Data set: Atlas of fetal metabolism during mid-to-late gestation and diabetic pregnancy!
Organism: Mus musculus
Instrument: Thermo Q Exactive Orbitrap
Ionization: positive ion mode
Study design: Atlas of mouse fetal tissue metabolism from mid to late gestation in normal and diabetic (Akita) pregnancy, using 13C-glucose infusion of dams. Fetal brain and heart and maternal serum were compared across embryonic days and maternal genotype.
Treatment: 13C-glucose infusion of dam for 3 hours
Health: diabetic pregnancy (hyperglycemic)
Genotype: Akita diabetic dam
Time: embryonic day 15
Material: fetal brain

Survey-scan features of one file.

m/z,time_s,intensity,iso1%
198.9423,689,7.7e3,-
242.9056,689,7.6e3,-
185.9894,689,7.3e3,-
188.0909,689,6.6e3,-
154.9894,689,6.4e3,-
139.1110,689,5.8e3,-
197.1525,689,5.4e3,-
279.0917,689,5.1e3,-
598.0645,692,1.0e5,20
358.0276,692,4.7e4,-
180.9030,692,9.0e3,-
91.0539,692,6.0e3,-
100.1227,692,5.7e3,-
246.2415,692,5.1e3,-
357.2473,696,1.8e5,17
179.1276,696,1.1e5,-
185.1275,696,9.7e4,19
603.0205,696,3.6e4,-
220.9238,696,2.3e4,-
499.0769,696,2.0e4,-
405.0069,696,1.8e4,-
359.9983,696,1.6e4,-
264.0073,696,1.4e4,-
625.0022,696,1.1e4,-
422.0333,696,1.0e4,-
83.0857,696,8.5e3,-
152.0699,696,7.3e3,-
187.1068,696,6.8e3,-
201.1225,696,5.6e3,-
243.1564,699,3.5e4,-
164.1273,699,2.5e4,-
161.1200,699,1.9e4,-
174.1592,699,8.9e3,-
160.1324,699,8.4e3,-
161.1171,699,8.4e3,-
189.1222,699,8.0e3,-
258.1087,699,7.9e3,-
523.9949,703,1.4e5,14
372.2139,703,1.2e5,15
183.1094,703,5.6e4,-
